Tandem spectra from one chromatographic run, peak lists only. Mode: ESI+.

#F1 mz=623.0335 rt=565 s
269.937 139
289.944 161
331.953 277
333.950 123
351.960 178
393.971 404
413.977 272
415.973 193
455.988 292
475.994 391
477.989 505
540.006 831
558.017 347
623.032 999

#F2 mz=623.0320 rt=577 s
269.937 122
289.944 162
290.927 120
331.954 261
351.960 159
393.971 407
413.977 292
415.973 234
455.987 250
475.994 319
477.989 368
540.007 756
558.017 305
623.031 999

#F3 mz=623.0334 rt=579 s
125.993 187
289.943 172
291.940 143
331.954 346
351.961 217
393.971 461
413.977 304
415.973 210
455.988 246
475.993 379
477.990 544
540.007 936
558.017 329
623.032 999

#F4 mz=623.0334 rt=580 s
125.991 154
269.937 157
289.944 170
331.954 282
351.960 212
393.971 464
413.976 261
415.972 194
455.988 300
475.993 305
477.989 479
540.006 827
558.015 279
623.032 999

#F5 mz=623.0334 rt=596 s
269.938 127
289.943 143
291.938 103
331.953 260
351.960 163
393.971 362
413.978 201
415.973 158
455.988 293
475.994 281
477.989 347
540.007 697
558.016 240
623.032 999

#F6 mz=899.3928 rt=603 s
398.091 49
412.104 217
440.099 90
485.120 94
503.132 96
622.266 89
897.395 69
899.391 999

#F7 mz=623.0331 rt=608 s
289.943 150
290.930 137
331.953 331
351.960 186
353.956 128
393.971 408
413.975 252
415.973 232
455.987 306
475.996 301
477.989 409
540.006 760
558.016 251
623.032 999

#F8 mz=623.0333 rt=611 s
125.991 147
269.937 130
289.943 198
331.954 257
351.959 174
393.971 412
413.977 256
415.973 252
455.987 293
475.993 329
477.990 445
540.006 766
558.017 303
623.031 999

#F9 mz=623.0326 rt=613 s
125.992 97
269.937 120
289.944 184
331.954 241
351.961 175
393.970 391
413.977 223
415.972 184
455.988 234
475.994 333
477.989 447
540.006 686
558.018 268
623.031 999

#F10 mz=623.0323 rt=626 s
125.992 160
269.937 157
289.942 173
331.953 317
351.961 186
393.971 422
413.977 241
415.972 178
455.987 273
475.994 369
477.989 415
540.007 824
558.017 302
623.032 999

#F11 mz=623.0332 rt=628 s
269.937 152
289.943 177
290.929 104
331.954 279
351.961 161
393.970 370
413.977 314
415.974 175
455.988 308
475.993 303
477.989 423
540.007 783
558.017 271
623.031 999

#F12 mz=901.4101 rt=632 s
294.053 22
398.089 38
412.105 220
413.107 36
440.100 85
485.122 94
503.132 98
504.135 26
596.287 32
624.282 101
625.284 41
711.314 30
899.415 57
901.408 999

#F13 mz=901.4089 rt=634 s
398.087 43
412.104 232
413.107 45
440.098 99
485.121 93
486.123 21
503.132 116
504.135 27
596.286 30
624.281 118
625.281 38
711.317 30
899.412 65
901.408 999

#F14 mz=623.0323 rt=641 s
289.942 165
291.938 109
331.953 222
351.959 175
393.970 438
413.976 289
415.973 151
455.987 289
475.993 308
477.990 393
540.005 732
541.006 125
558.016 281
623.031 999

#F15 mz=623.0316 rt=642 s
269.936 133
289.943 176
331.954 252
333.948 107
351.959 172
393.971 431
413.978 230
415.973 191
455.988 245
475.993 246
477.989 395
540.007 741
558.018 259
623.032 999

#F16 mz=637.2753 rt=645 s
81.070 35
95.086 36
98.984 86
135.117 32
155.010 244
173.021 43
229.047 45
234.977 44
247.057 61
309.012 31
311.258 999
312.261 172
619.264 57
637.273 46

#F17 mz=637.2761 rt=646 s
95.086 35
98.984 93
121.101 37
135.117 32
155.010 251
173.021 33
229.048 41
234.976 37
247.057 60
309.013 35
311.258 999
312.261 172
619.261 62
637.273 52

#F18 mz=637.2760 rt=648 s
83.086 33
95.086 34
98.984 101
135.117 29
155.010 240
173.022 38
211.037 30
229.047 48
234.977 49
247.057 69
311.258 999
312.262 190
619.263 57
637.277 56

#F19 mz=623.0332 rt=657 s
269.938 141
289.943 191
290.930 154
331.954 304
351.960 202
393.970 457
413.978 271
415.973 228
455.988 342
475.994 360
477.989 451
540.006 833
558.016 319
623.032 999

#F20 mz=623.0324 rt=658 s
269.937 128
289.943 150
290.928 130
331.954 227
351.959 160
393.971 412
413.977 248
415.971 227
455.987 242
475.993 317
477.989 412
540.007 727
558.019 292
623.031 999

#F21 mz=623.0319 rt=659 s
125.991 154
269.936 191
289.944 229
331.954 396
351.960 200
393.971 590
413.978 325
415.973 288
455.987 307
475.993 416
477.990 570
540.007 911
558.019 356
623.031 999

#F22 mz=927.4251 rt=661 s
398.088 44
412.104 248
413.108 43
440.101 96
485.121 107
486.121 26
503.131 118
504.134 22
622.302 31
650.297 98
651.300 33
737.330 32
925.428 62
927.423 999

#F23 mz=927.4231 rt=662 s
398.089 47
412.104 255
413.107 54
440.099 121
441.102 29
485.121 119
503.132 125
504.134 30
622.303 36
650.297 110
651.299 40
737.330 32
925.429 67
927.423 999

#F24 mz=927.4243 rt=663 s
398.089 50
412.105 285
413.107 56
440.099 123
485.120 131
486.125 28
503.132 143
504.135 36
622.305 46
650.297 132
651.301 42
737.329 38
925.429 65
927.424 999

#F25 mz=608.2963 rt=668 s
85.101 49
95.086 61
98.984 334
109.101 49
155.010 999
173.021 214
239.237 75
252.988 70
282.281 52
313.275 195
327.024 63
393.240 134
436.282 160
608.295 920

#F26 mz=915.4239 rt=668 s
370.092 22
398.088 42
412.105 224
413.107 43
440.100 97
485.121 105
503.132 122
504.133 21
610.301 28
638.298 106
639.300 35
725.330 32
913.429 57
915.423 999

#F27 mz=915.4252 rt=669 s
370.092 23
398.089 52
412.104 251
413.105 53
440.100 102
485.122 93
503.132 111
504.135 30
610.303 39
638.297 133
639.299 40
725.328 36
913.427 65
915.423 999

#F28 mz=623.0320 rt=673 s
269.938 126
289.943 170
291.938 113
331.953 245
351.960 177
393.970 350
413.977 257
415.975 206
455.989 274
475.994 320
477.989 391
540.006 789
558.018 236
623.031 999

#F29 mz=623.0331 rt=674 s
269.936 150
289.943 183
329.961 115
331.954 233
351.960 180
393.970 427
413.976 281
415.973 237
455.988 313
475.993 311
477.989 492
540.007 828
558.015 301
623.032 999

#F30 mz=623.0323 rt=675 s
289.944 175
290.927 129
331.953 281
351.960 210
393.971 413
413.977 295
415.972 235
455.986 275
475.993 332
477.990 499
540.006 825
541.011 130
558.017 218
623.030 999

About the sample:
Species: Vibrio coralliilyticus
Mass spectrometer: impact II
Study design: Reference dataset of bacterial culture extracts contributed to the microbeMASST library. It includes Burkholderia thailandensis isolates grown in culture and Vibrio coralliilyticus and Pseudoalteromonas strains isolated from coral. Culture medium blanks are included.
Extract: dried (lyophilized) material
Material: bacterial culture from coral isolate
Tags: microbeMAAST, Burkholderia, Virbrio
Repository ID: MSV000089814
